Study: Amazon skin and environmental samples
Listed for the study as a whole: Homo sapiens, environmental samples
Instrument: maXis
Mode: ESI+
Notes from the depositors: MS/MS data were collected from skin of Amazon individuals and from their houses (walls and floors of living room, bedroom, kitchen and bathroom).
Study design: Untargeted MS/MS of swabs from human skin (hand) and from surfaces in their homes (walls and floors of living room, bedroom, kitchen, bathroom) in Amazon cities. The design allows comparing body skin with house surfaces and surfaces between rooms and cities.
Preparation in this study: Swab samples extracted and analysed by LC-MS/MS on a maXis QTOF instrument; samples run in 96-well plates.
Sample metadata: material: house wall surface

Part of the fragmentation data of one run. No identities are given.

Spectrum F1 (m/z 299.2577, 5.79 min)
299.2538 ... 999
155.1088 ... 753
245.2292 ... 709
119.0867 ... 695
182.1160 ... 695
281.2483 ... 666
283.1584 ... 659
111.1173 ... 572
97.1035 ... 564
109.1018 ... 550
263.2374 ... 550
256.1894 ... 506
100.1221 ... 492
182.0894 ... 492
158.1293 ... 485
135.1135 ... 478
179.1690 ... 478
253.2578 ... 478
173.1346 ... 470
101.8603 ... 463
149.1330 ... 463
95.0825 ... 456

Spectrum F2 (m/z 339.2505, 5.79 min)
339.2475 ... 999
161.1335 ... 452
207.1364 ... 394
321.2520 ... 386
221.1146 ... 344
81.0700 ... 332
337.2324 ... 311
303.1909 ... 299
317.1665 ... 290
221.1530 ... 286
320.2552 ... 286
145.0585 ... 282
285.2297 ... 282
165.0459 ... 274
137.0896 ... 257
303.2475 ... 253
133.0990 ... 249
151.1138 ... 245
90.0617 ... 240
153.0900 ... 240
223.1281 ... 240
303.7323 ... 240

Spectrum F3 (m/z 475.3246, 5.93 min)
475.3218 ... 999
405.1608 ... 258
428.1744 ... 145
351.1270 ... 139
388.1522 ... 118
387.1488 ... 86
369.1380 ... 79
473.3352 ... 79
473.2758 ... 78
124.0847 ... 73
473.2864 ... 71
423.1733 ... 70
187.1108 ... 65
410.1635 ... 65
392.2064 ... 64
224.1284 ... 60
455.2842 ... 58
163.1138 ... 57
143.1041 ... 56
243.1446 ... 56
389.1458 ... 56
183.1102 ... 54

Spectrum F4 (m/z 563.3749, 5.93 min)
563.3722 ... 999
561.3763 ... 86
561.3341 ... 65
545.3797 ... 61
543.4036 ... 57
413.6911 ... 51
225.1325 ... 51
175.1310 ... 50
105.0695 ... 47
133.0990 ... 47
211.1427 ... 47
406.1920 ... 47
393.2978 ... 46
219.1412 ... 46
293.2103 ... 46
353.1675 ... 46
139.1199 ... 45
117.0904 ... 44
473.2510 ... 44
362.2443 ... 44
501.2511 ... 44
443.2007 ... 43

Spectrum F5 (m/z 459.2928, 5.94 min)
459.2930 ... 999
423.3046 ... 50
443.2935 ... 47
109.0991 ... 38
259.2006 ... 37
425.3067 ... 35
443.3521 ... 34
148.0768 ... 34
457.3314 ... 33
173.1303 ... 31
351.2685 ... 30
221.1413 ... 29
191.1077 ... 29
226.1629 ... 29
89.0559 ... 28
165.0934 ... 27
266.1818 ... 27
185.0822 ... 26
311.1224 ... 26
99.0824 ... 26
232.1307 ... 26
295.2396 ... 26

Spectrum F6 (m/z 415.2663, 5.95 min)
415.2671 ... 999
396.3101 ... 113
119.0908 ... 47
187.1463 ... 45
185.0784 ... 44
413.3194 ... 44
133.0555 ... 39
144.0713 ... 36
151.0747 ... 35
166.0949 ... 35
167.0725 ... 35
254.1373 ... 35
313.7017 ... 35
338.3420 ... 35
133.0991 ... 34
307.1549 ... 34
399.2740 ... 34
399.3217 ... 34
210.1300 ... 34
257.1963 ... 34
397.3202 ... 33
174.0934 ... 32

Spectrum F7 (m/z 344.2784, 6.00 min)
326.2669 ... 999
91.0543 ... 881
327.1940 ... 881
280.2645 ... 776
328.2784 ... 751
327.2675 ... 664
325.1494 ... 652
109.1038 ... 608
328.2055 ... 583
263.2355 ... 577
344.2737 ... 527
282.2747 ... 490
95.0825 ... 453
93.0732 ... 447
133.1012 ... 447
127.0767 ... 428
171.0792 ... 416
309.2643 ... 416
307.2592 ... 410
317.2785 ... 391
108.0555 ... 385
88.0392 ... 379

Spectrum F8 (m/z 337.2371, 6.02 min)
337.2346 ... 999
151.1120 ... 621
275.1975 ... 559
165.1266 ... 333
319.2292 ... 320
195.1260 ... 294
200.0669 ... 284
123.0415 ... 268
247.2007 ... 262
175.1467 ... 239
147.1177 ... 233
291.2002 ... 226
177.1292 ... 223
149.1309 ... 213
285.2128 ... 213
179.1369 ... 210
185.1893 ... 207
321.2356 ... 207
119.0866 ... 204
194.1347 ... 204
101.0572 ... 200
178.1697 ... 200

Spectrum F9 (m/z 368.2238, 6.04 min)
327.1984 ... 999
345.2078 ... 989
346.2080 ... 228
328.2002 ... 189
91.0535 ... 188
277.2102 ... 116
185.0268 ... 114
347.2087 ... 102
329.1936 ... 93
171.0080 ... 83
351.2488 ... 78
159.0112 ... 73
105.0684 ... 65
285.1489 ... 61
352.2517 ... 60
97.0975 ... 58
199.0434 ... 57
307.1833 ... 52
207.1419 ... 49
343.8628 ... 48
139.1105 ... 46
330.2202 ... 43

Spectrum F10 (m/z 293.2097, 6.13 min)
293.2084 ... 999
277.2136 ... 297
275.2000 ... 280
95.0494 ... 269
151.1098 ... 223
257.1880 ... 197
259.2063 ... 176
133.0828 ... 163
131.0858 ... 161
225.1461 ... 156
95.0903 ... 147
125.0982 ... 145
177.1281 ... 139
193.1182 ... 139
135.0802 ... 135
185.1360 ... 132
97.0407 ... 129
139.1151 ... 121
145.0966 ... 119
159.1167 ... 117
291.1959 ... 116
215.1765 ... 114

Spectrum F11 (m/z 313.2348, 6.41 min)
313.2334 ... 999
295.2258 ... 225
297.2368 ... 94
278.2090 ... 90
195.1583 ... 89
107.0906 ... 87
212.1898 ... 87
135.1148 ... 86
121.1020 ... 84
137.1013 ... 83
125.0988 ... 81
165.0919 ... 79
86.0583 ... 78
147.1154 ... 78
143.1032 ... 77
229.1867 ... 77
119.0845 ... 76
271.1971 ... 74
113.0598 ... 73
113.1359 ... 73
217.0449 ... 73
173.1189 ... 72

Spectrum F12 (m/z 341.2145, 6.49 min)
341.2165 ... 999
163.0726 ... 549
321.2360 ... 546
322.2439 ... 509
171.0100 ... 503
91.0547 ... 480
339.2883 ... 473
151.1144 ... 407
277.2119 ... 397
105.0342 ... 354
323.2531 ... 354
99.0774 ... 341
263.2288 ... 301
173.1373 ... 261
227.1178 ... 255
175.1601 ... 248
161.1328 ... 245
321.2743 ... 245
98.1053 ... 241
125.0967 ... 241
128.1572 ... 241
199.0410 ... 241

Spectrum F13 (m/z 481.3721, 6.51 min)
327.2014 ... 999
133.0858 ... 481
177.1108 ... 271
415.1834 ... 192
89.0584 ... 186
328.2030 ... 180
433.1913 ... 147
467.3553 ... 143
121.0977 ... 121
188.0257 ... 116
295.2290 ... 110
265.1638 ... 108
461.3531 ... 105
451.2051 ... 103
456.2131 ... 102
239.1575 ... 91
199.1249 ... 88
132.0757 ... 87
446.3091 ... 86
102.0651 ... 84
219.1442 ... 83
373.2202 ... 82

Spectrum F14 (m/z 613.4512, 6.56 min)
133.0844 ... 999
613.4485 ... 878
177.1124 ... 415
287.2612 ... 333
89.0599 ... 329
333.2031 ... 313
221.1361 ... 292
606.8776 ... 246
247.2050 ... 234
301.1439 ... 180
569.4177 ... 142
243.2306 ... 140
199.2051 ... 138
239.1516 ... 132
397.2417 ... 130
265.1610 ... 125
371.2278 ... 125
607.8804 ... 120
611.3193 ... 118
309.1948 ... 115
607.3751 ... 112
441.2747 ... 110

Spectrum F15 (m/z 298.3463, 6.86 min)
298.3466 ... 999
279.2328 ... 162
281.2477 ... 115
95.0824 ... 113
137.1358 ... 109
233.2267 ... 106
97.0989 ... 92
151.1458 ... 76
263.2404 ... 75
111.1130 ... 63
121.0998 ... 60
257.2474 ... 59
135.1206 ... 55
221.2243 ... 51
243.2287 ... 51
115.1134 ... 48
191.1768 ... 48
275.0844 ... 48
107.0832 ... 46
282.2462 ... 46
93.0657 ... 45
133.0992 ... 45

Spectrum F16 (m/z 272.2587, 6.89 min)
237.2248 ... 999
253.2217 ... 976
95.0889 ... 607
197.0405 ... 515
238.2193 ... 507
107.0866 ... 500
198.1808 ... 477
217.1899 ... 469
209.1457 ... 461
115.0344 ... 454
97.0977 ... 446
177.1259 ... 446
93.0695 ... 438
117.0540 ... 438
143.0685 ... 438
212.2111 ... 438
253.2581 ... 431
100.0745 ... 423
135.1137 ... 423
151.1062 ... 423
129.0875 ... 415
214.2134 ... 407

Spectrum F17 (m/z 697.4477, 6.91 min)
697.4465 ... 999
694.4686 ... 91
127.1128 ... 51
597.3230 ... 51
147.0746 ... 44
227.1219 ... 42
695.4129 ... 42
695.4780 ... 42
397.1676 ... 39
109.0624 ... 38
165.0907 ... 36
523.3676 ... 36
659.4400 ... 35
139.1154 ... 34
379.1975 ... 34
277.8280 ... 34
233.1649 ... 31
577.2465 ... 31
117.0886 ... 30
169.1037 ... 30
358.2787 ... 30
177.0942 ... 29

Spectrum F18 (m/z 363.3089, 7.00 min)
363.3057 ... 999
195.1245 ... 404
308.2928 ... 315
89.0566 ... 305
361.2438 ... 268
85.1001 ... 255
205.1624 ... 191
203.1824 ... 166
174.9969 ... 164
298.2826 ... 161
158.9980 ... 156
135.1136 ... 149
305.2832 ... 149
295.1901 ... 146
95.0476 ... 144
269.2460 ... 141
90.0580 ... 139
177.1628 ... 139
305.2137 ... 139
326.3015 ... 136
173.0954 ... 134
309.2928 ... 134

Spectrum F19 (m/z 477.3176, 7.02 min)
477.3183 ... 999
475.3051 ... 103
443.3918 ... 97
137.1292 ... 89
107.0896 ... 76
109.1003 ... 71
175.1311 ... 71
153.1220 ... 61
143.1061 ... 60
231.2092 ... 56
191.1491 ... 54
257.2281 ... 53
457.3681 ... 52
459.3082 ... 51
139.1087 ... 50
462.3635 ... 47
91.0569 ... 46
461.3607 ... 46
439.3118 ... 45
426.3749 ... 45
217.1943 ... 43
425.3760 ... 43

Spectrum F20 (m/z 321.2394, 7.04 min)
321.2374 ... 999
198.0491 ... 123
281.2415 ... 93
319.2182 ... 88
236.1677 ... 87
207.0720 ... 86
113.9601 ... 82
85.1019 ... 77
107.0927 ... 77
113.1275 ... 77
185.0985 ... 77
305.2346 ... 74
108.0867 ... 73
151.0381 ... 73
301.2222 ... 73
151.1114 ... 72
89.0608 ... 71
225.0790 ... 68
251.1993 ... 68
193.1582 ... 67
119.0824 ... 66
172.0977 ... 66

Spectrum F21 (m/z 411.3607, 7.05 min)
411.3604 ... 999
409.2956 ... 347
394.3495 ... 235
157.1001 ... 210
349.3102 ... 204
393.3477 ... 200
409.2061 ... 184
325.2896 ... 167
395.2899 ... 167
371.2334 ... 161
392.2808 ... 159
183.1178 ... 153
107.0865 ... 151
93.0675 ... 149
111.1171 ... 143
89.0609 ... 139
241.1648 ... 139
133.0991 ... 137
345.2766 ... 137
254.0971 ... 135
121.1064 ... 133
135.1164 ... 133

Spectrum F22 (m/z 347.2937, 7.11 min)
141.0940 ... 999
137.1329 ... 934
135.1158 ... 863
125.0968 ... 733
107.0856 ... 698
109.0983 ... 674
161.1335 ... 620
151.1090 ... 609
217.1961 ... 538
93.0687 ... 473
330.2906 ... 461
95.0863 ... 455
263.1985 ... 443
329.2836 ... 443
179.1824 ... 438
124.0825 ... 431
272.2459 ... 426
123.1193 ... 420
142.0927 ... 408
129.0928 ... 402
311.1925 ... 402
99.0429 ... 384

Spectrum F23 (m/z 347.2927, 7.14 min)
119.0829 ... 999
137.1351 ... 761
135.1152 ... 656
153.0941 ... 650
85.0641 ... 550
203.1740 ... 539
93.0695 ... 476
161.1311 ... 455
189.1759 ... 433
123.1149 ... 428
201.1618 ... 423
214.1842 ... 423
109.1013 ... 412
279.2288 ... 396
129.0924 ... 391
159.1263 ... 391
149.1322 ... 380
167.1068 ... 375
345.1689 ... 365
108.0949 ... 354
259.2410 ... 354
312.1824 ... 344

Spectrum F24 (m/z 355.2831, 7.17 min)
355.2804 ... 999
331.3007 ... 174
245.2284 ... 154
263.2346 ... 149
337.3139 ... 136
163.1512 ... 132
336.3371 ... 127
291.2592 ... 120
161.1310 ... 115
115.0855 ... 103
211.1948 ... 84
109.1005 ... 82
336.1830 ... 76
314.3021 ... 75
327.2323 ... 75
167.1398 ... 74
311.1223 ... 74
315.6590 ... 74
113.0810 ... 73
215.1410 ... 73
352.7232 ... 73
297.2432 ... 70

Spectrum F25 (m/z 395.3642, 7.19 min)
395.3665 ... 999
393.3527 ... 754
377.3251 ... 654
95.0833 ... 566
379.3518 ... 490
145.1029 ... 457
133.1024 ... 417
253.1967 ... 413
161.1324 ... 385
131.0870 ... 349
257.2331 ... 349
375.2994 ... 345
379.3029 ... 345
151.0429 ... 329
269.2263 ... 301
147.1178 ... 293
184.0746 ... 277
213.1629 ... 261
105.0695 ... 257
201.1583 ... 257
315.2930 ... 253
81.0700 ... 249

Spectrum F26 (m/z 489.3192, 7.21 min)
489.3165 ... 999
487.3547 ... 917
471.3434 ... 155
317.2070 ... 152
187.1483 ... 114
443.3475 ... 113
137.1340 ... 109
247.1979 ... 107
473.3704 ... 107
237.1648 ... 104
139.0755 ... 101
167.1060 ... 97
181.0849 ... 95
217.1599 ... 93
233.1551 ... 92
109.0989 ... 88
203.1967 ... 85
249.1460 ... 84
333.1462 ... 84
149.1359 ... 82
211.1487 ... 79
185.0941 ... 77

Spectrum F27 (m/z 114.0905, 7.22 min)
114.0900 ... 999
97.0664 ... 125
96.2825 ... 28

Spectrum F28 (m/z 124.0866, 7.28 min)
124.0854 ... 999
106.0623 ... 103

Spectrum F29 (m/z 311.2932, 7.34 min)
293.2807 ... 999
111.1129 ... 743
167.1409 ... 660
177.1656 ... 557
107.0851 ... 519
234.2317 ... 468
275.2826 ... 468
227.2078 ... 455
141.1630 ... 448
81.0712 ... 435
115.0774 ... 435
261.2488 ... 435
85.1001 ... 423
129.0884 ... 423
266.0977 ... 423
123.1101 ... 410
255.2362 ... 410
294.2831 ... 410
95.0865 ... 404
151.1449 ... 404
141.0945 ... 397
266.1496 ... 397

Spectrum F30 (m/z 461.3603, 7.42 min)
461.3666 ... 999
443.3489 ... 916
459.3100 ... 800
415.3533 ... 759
459.3463 ... 626
153.0920 ... 543
427.3227 ... 444
244.1764 ... 431
458.3732 ... 431
135.1151 ... 423
137.1317 ... 419
113.0660 ... 415
176.1192 ... 415
179.1050 ... 415
443.3058 ... 410
444.3267 ... 398
109.0998 ... 381
233.1478 ... 373
275.1996 ... 365
389.7183 ... 365
429.3237 ... 365
191.1905 ... 344

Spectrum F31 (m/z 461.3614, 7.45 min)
443.3529 ... 999
461.3588 ... 764
95.0845 ... 751
415.3173 ... 582
171.1159 ... 573
443.3137 ... 552
444.3564 ... 539
415.3543 ... 517
459.3122 ... 491
133.0974 ... 469
459.3430 ... 447
459.3836 ... 439
427.3541 ... 430
105.0696 ... 421
371.2527 ... 417
189.1328 ... 413
423.3279 ... 408
119.0846 ... 404
381.3219 ... 404
201.1783 ... 400
424.3418 ... 400
414.3044 ... 391

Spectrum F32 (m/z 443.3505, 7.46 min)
443.3466 ... 999
425.3430 ... 174
441.3348 ... 119
425.3024 ... 106
191.1802 ... 104
285.1795 ... 100
161.1315 ... 92
163.1484 ... 88
251.1853 ... 86
407.3290 ... 82
133.0991 ... 82
417.3429 ... 80
180.1151 ... 77
409.3449 ... 75
424.3658 ... 75
427.3191 ... 74
427.3539 ... 73
185.1337 ... 71
426.3329 ... 69
166.0796 ... 68
125.1323 ... 64
218.1918 ... 63

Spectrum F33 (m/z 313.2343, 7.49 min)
313.2339 ... 999
123.1210 ... 75
143.1064 ... 71
275.1962 ... 71
161.0931 ... 69
295.1217 ... 63
236.2134 ... 62
251.1015 ... 62
147.1106 ... 61
233.1161 ... 61
111.1191 ... 59
137.0571 ... 59
255.2292 ... 57
195.0972 ... 56
279.2611 ... 56
155.0989 ... 55
237.2182 ... 54
122.1061 ... 53
97.1015 ... 52
211.0849 ... 52
258.2239 ... 52
256.2438 ... 51

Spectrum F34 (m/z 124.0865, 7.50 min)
124.0859 ... 999
82.0630 ... 58

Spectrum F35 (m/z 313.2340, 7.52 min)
313.2356 ... 999
261.2646 ... 135
139.9889 ... 109
185.0118 ... 109
124.1179 ... 103
171.9880 ... 103
125.0922 ... 98
121.0998 ... 92
210.0953 ... 92
123.0857 ... 88
141.0825 ... 88
295.2105 ... 85
109.0644 ... 84
111.0772 ... 84
209.1886 ... 82
225.1922 ... 82
297.1676 ... 82
276.2724 ... 79
303.6700 ... 79
311.1748 ... 77
187.1135 ... 76
271.2690 ... 74

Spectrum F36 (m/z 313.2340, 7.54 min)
313.2339 ... 999
233.1494 ... 75
278.1757 ... 74
116.0793 ... 71
297.1779 ... 70
299.2687 ... 67
283.1550 ... 66
302.6764 ... 63
239.2419 ... 62
264.0452 ... 60
203.1370 ... 58
295.2310 ... 58
123.1143 ... 57
261.2324 ... 57
311.2169 ... 57
93.0521 ... 56
109.0997 ... 55
268.1574 ... 55
187.1108 ... 52
294.2820 ... 50
201.1555 ... 49
137.1292 ... 48

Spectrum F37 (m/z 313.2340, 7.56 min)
313.2352 ... 999
126.0992 ... 70
155.1038 ... 69
111.0814 ... 66
255.2168 ... 66
146.0635 ... 56
259.1671 ... 56
271.2755 ... 55
121.1020 ... 53
123.0768 ... 52
277.2513 ... 52
295.2309 ... 50
295.3027 ... 50
205.1993 ... 48
123.1121 ... 46
194.0461 ... 45
183.9668 ... 42
232.1638 ... 42
242.1597 ... 42
311.2305 ... 40
275.1994 ... 38
115.9616 ... 35

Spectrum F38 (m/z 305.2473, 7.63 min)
259.2418 ... 999
305.2518 ... 674
204.1805 ... 388
260.2437 ... 386
203.1785 ... 303
135.1160 ... 240
287.2325 ... 231
123.1136 ... 218
189.1590 ... 182
303.1544 ... 168
269.2170 ... 166
83.0838 ... 153
182.0092 ... 148
303.2297 ... 146
177.1683 ... 144
121.1044 ... 137
193.1529 ... 135
274.1553 ... 135
125.1279 ... 130
150.1331 ... 126
215.1251 ... 126
124.1159 ... 123

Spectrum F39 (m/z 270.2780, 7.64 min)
270.2774 ... 999
99.0489 ... 119
158.1570 ... 98
95.0865 ... 94
157.1211 ... 88
268.2595 ... 86
212.1379 ... 85
197.0768 ... 79
254.1258 ... 79
173.0929 ... 74
133.1015 ... 71
187.1165 ... 71
230.2386 ... 71
183.1267 ... 68
229.2111 ... 68
211.1603 ... 65
213.1033 ... 65
222.2397 ... 65
251.1912 ... 64
235.1272 ... 61
251.1522 ... 61
225.1448 ... 52

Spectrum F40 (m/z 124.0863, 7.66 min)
124.0861 ... 999
82.0233 ... 89

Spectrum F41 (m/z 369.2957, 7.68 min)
369.2955 ... 999
353.3120 ... 70
367.3344 ... 66
134.1009 ... 59
150.1377 ... 56
349.3482 ... 55
119.0845 ... 54
308.2637 ... 53
109.0976 ... 52
185.1308 ... 51
327.2251 ... 51
131.0859 ... 50
213.1647 ... 50
313.3054 ... 50
133.1058 ... 49
262.1587 ... 48
289.2865 ... 47
345.2357 ... 47
333.2716 ... 46
159.1117 ... 45
207.2034 ... 45
110.1029 ... 44

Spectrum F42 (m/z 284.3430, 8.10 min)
284.3427 ... 999
265.2991 ... 49
116.1301 ... 42
121.0879 ... 34
130.1405 ... 32
185.1871 ... 32
96.9459 ... 31
129.1105 ... 31
163.1761 ... 31
83.1016 ... 30
225.1445 ... 30
85.0780 ... 29
191.2068 ... 29
95.1006 ... 29
195.2113 ... 29
135.1368 ... 28
177.1931 ... 28
107.1049 ... 27
265.1905 ... 27
207.2478 ... 27
153.1524 ... 26
213.2239 ... 26

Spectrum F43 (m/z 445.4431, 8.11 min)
445.4427 ... 999
427.4241 ... 426
409.4136 ... 343
443.4171 ... 294
425.4525 ... 286
428.4268 ... 285
187.1803 ... 257
109.1207 ... 242
147.1420 ... 198
426.4547 ... 193
111.1363 ... 188
107.1047 ... 182
151.1325 ... 181
175.1395 ... 174
443.4547 ... 174
173.1600 ... 170
273.2302 ... 169
121.1163 ... 166
95.0992 ... 162
187.1404 ... 160
215.2115 ... 155
149.1552 ... 149

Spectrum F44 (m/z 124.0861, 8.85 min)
124.0862 ... 999
92.0727 ... 22

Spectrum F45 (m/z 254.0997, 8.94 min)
172.0964 ... 999
254.0978 ... 759
194.0804 ... 142
112.0896 ... 111
173.0985 ... 106
102.0933 ... 90
97.1017 ... 82
237.1374 ... 78
185.0825 ... 74
240.1257 ... 74
172.1292 ... 70
212.1409 ... 70
187.0921 ... 65
199.1420 ... 64
88.0432 ... 59
113.0600 ... 57
164.1025 ... 57
193.0921 ... 57
219.1357 ... 57
177.1154 ... 56
125.0523 ... 55
101.0214 ... 52

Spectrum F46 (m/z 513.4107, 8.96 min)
513.4112 ... 999
511.3956 ... 542
255.1555 ... 26
510.8409 ... 24
267.1580 ... 22
510.3807 ... 21
203.1806 ... 16
511.3403 ... 16
469.4958 ... 16
195.1166 ... 15
101.0613 ... 13
166.0923 ... 13
169.1941 ... 13
256.1572 ... 13
133.0967 ... 13
205.1567 ... 13
124.0891 ... 12
384.1960 ... 12
510.5555 ... 12
145.1016 ... 12
201.1133 ... 12
511.6774 ... 11

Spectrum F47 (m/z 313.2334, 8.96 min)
313.2341 ... 999
185.1390 ... 54
146.1092 ... 50
183.0942 ... 44
296.3321 ... 44
311.2100 ... 43
270.3138 ... 39
297.2774 ... 39
172.0898 ... 36
254.1825 ... 36
235.1665 ... 33
218.8706 ... 33
257.0974 ... 33
239.2389 ... 30
277.2150 ... 30
242.1877 ... 30
88.0542 ... 28
299.0591 ... 25
294.2174 ... 23
230.1629 ... 20
200.0855 ... 15
297.1780 ... 8

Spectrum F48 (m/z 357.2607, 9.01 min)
357.2613 ... 999
355.2839 ... 198
355.3795 ... 58
107.0866 ... 48
179.1133 ... 48
163.0853 ... 45
300.1089 ... 43
340.1720 ... 40
228.0297 ... 38
186.0737 ... 36
285.2987 ... 35
189.1180 ... 35
199.1111 ... 31
209.1141 ... 30
243.0891 ... 28
351.2986 ... 28
178.0798 ... 27
338.3390 ... 25
202.9786 ... 23
297.9191 ... 11

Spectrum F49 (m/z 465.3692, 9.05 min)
465.3713 ... 999
175.1103 ... 90
447.4051 ... 81
427.3524 ... 72
109.1020 ... 63
151.1385 ... 63
161.0530 ... 58
229.1931 ... 57
358.3242 ... 56
258.1317 ... 54
119.0869 ... 50
368.3398 ... 50
422.3825 ... 50
423.3365 ... 50
161.1338 ... 49
196.1041 ... 49
121.1022 ... 47
421.3045 ... 47
169.1090 ... 46
177.1234 ... 46
242.2871 ... 46
181.1199 ... 45

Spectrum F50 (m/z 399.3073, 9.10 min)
399.3071 ... 999
397.3859 ... 144
397.2969 ... 80
299.1592 ... 78
242.0768 ... 62
266.0817 ... 60
133.0993 ... 55
147.1166 ... 55
124.9968 ... 55
203.1799 ... 55
205.0745 ... 52
271.2434 ... 52
136.1209 ... 50
199.0775 ... 49
121.1044 ... 49
123.1277 ... 49
151.1825 ... 49
201.0234 ... 49
207.2039 ... 49
145.1042 ... 48
287.2754 ... 47
243.2071 ... 45

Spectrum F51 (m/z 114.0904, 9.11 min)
114.0904 ... 999
102.5096 ... 144
90.3319 ... 59

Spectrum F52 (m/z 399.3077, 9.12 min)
399.3077 ... 999
397.3777 ... 112
381.3488 ... 70
397.3264 ... 66
89.0628 ... 53
256.2060 ... 52
161.1338 ... 51
331.1935 ... 51
107.0862 ... 51
95.0827 ... 48
233.1165 ... 46
139.1530 ... 45
96.0895 ... 44
147.1189 ... 44
136.1186 ... 43
313.2797 ... 41
231.1778 ... 39
229.1984 ... 37
83.0856 ... 36
203.1742 ... 36
81.0684 ... 36
162.1499 ... 36

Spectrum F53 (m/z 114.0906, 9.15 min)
114.0909 ... 999
93.9481 ... 65

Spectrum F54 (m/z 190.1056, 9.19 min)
190.1076 ... 999
130.0854 ... 839
87.0426 ... 761
149.9527 ... 276
124.9610 ... 238
148.0815 ... 238
171.1027 ... 213
160.0451 ... 189
172.1366 ... 179

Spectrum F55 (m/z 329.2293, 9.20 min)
329.2290 ... 999
233.0948 ... 179
244.9366 ... 150
268.1672 ... 139
260.1378 ... 134
327.2387 ... 132
175.0836 ... 128
295.1859 ... 128
268.1444 ... 123
125.0543 ... 119
205.0802 ... 116
241.0905 ... 114
272.1144 ... 112
165.9795 ... 103
246.0736 ... 101
290.1427 ... 101
175.1126 ... 99
200.9638 ... 94
219.0823 ... 87
209.1195 ... 76
209.1598 ... 67
153.0875 ... 54

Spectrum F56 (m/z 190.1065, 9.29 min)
190.1091 ... 999
130.0853 ... 636
172.1005 ... 300
119.0544 ... 199
161.0909 ... 199
112.0476 ... 189
152.1031 ... 185
165.9824 ... 175
134.0321 ... 168
149.9481 ... 157
80.9449 ... 154
173.1035 ... 154
87.0414 ... 150
150.0577 ... 150
174.1068 ... 91
130.1569 ... 35

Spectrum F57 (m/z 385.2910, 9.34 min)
385.2899 ... 999
383.2513 ... 119
383.3141 ... 103
111.1234 ... 81
187.0729 ... 74
383.2828 ... 73
94.0618 ... 68
383.3401 ... 67
312.1368 ... 64
107.0865 ... 62
301.1465 ... 62
338.3263 ... 62
365.3085 ... 61
190.9981 ... 59
263.1933 ... 58
383.1977 ... 58
287.1437 ... 53
367.2719 ... 53
115.9617 ... 52
98.0187 ... 48
311.2733 ... 47
383.4485 ... 47

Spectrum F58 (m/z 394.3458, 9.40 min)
394.3470 ... 999
268.1830 ... 206
269.1891 ... 118
377.3231 ... 115
199.1501 ... 80
380.3068 ... 73
129.0725 ... 72
99.1181 ... 69
375.2509 ... 67
105.0696 ... 66
281.2136 ... 66
253.1601 ... 63
159.1109 ... 61
171.1184 ... 61
100.1241 ... 59
133.0830 ... 59
350.2000 ... 59
183.1131 ... 58
254.0970 ... 58
235.0843 ... 55
355.1919 ... 54
133.0624 ... 53

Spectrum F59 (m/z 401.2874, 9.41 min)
399.3075 ... 999
401.2868 ... 968
398.3291 ... 72
383.3354 ... 71
280.1423 ... 67
319.2260 ... 65
124.0870 ... 64
250.0756 ... 63
310.8384 ... 58
354.9783 ... 55
80.9466 ... 54
284.8136 ... 54
337.3432 ... 54
385.2451 ... 52
267.1656 ... 51
266.9966 ... 49
373.1972 ... 47
172.1107 ... 46
215.1716 ... 46
301.1429 ... 45
399.1390 ... 40
284.2670 ... 36

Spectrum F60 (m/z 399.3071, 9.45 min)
399.3074 ... 999
397.3374 ... 64
299.1677 ... 60
296.2911 ... 50
392.0963 ... 49
167.0931 ... 48
184.8984 ... 46
396.6722 ... 43
101.0753 ... 41
212.1030 ... 41
335.1922 ... 41
397.3014 ... 41
329.0979 ... 40
199.0744 ... 39
348.1826 ... 39
124.9966 ... 38
222.1506 ... 36
282.1959 ... 36
385.1281 ... 36
397.2721 ... 35
174.0095 ... 34
291.1122 ... 32

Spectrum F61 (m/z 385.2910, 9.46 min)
385.2906 ... 999
161.9902 ... 101
205.0827 ... 100
319.1798 ... 94
383.2031 ... 85
383.3004 ... 85
243.1044 ... 80
268.2130 ... 78
123.1122 ... 77
219.0972 ... 75
107.0865 ... 74
240.0823 ... 71
284.1028 ... 71
383.2571 ... 71
227.1687 ... 69
383.1291 ... 68
148.1252 ... 66
82.9424 ... 65
317.0062 ... 61
345.2064 ... 61
325.1892 ... 58
338.3520 ... 58

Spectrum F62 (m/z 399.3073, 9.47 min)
399.3066 ... 999
397.3241 ... 66
350.1559 ... 48
114.9834 ... 45
389.1382 ... 45
172.1005 ... 44
397.4057 ... 42
188.0860 ... 41
121.0979 ... 39
397.2926 ... 39
209.1660 ... 38
284.2506 ... 38
254.1006 ... 35
337.1283 ... 35
233.1257 ... 31
357.1472 ... 31
343.1378 ... 30
123.0771 ... 29
397.2115 ... 29
175.1498 ... 27
379.1784 ... 27
397.3078 ... 27

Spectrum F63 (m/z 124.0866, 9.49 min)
124.0863 ... 999
123.0901 ... 100
124.0347 ... 59
123.9641 ... 35
123.9477 ... 19
123.1345 ... 8
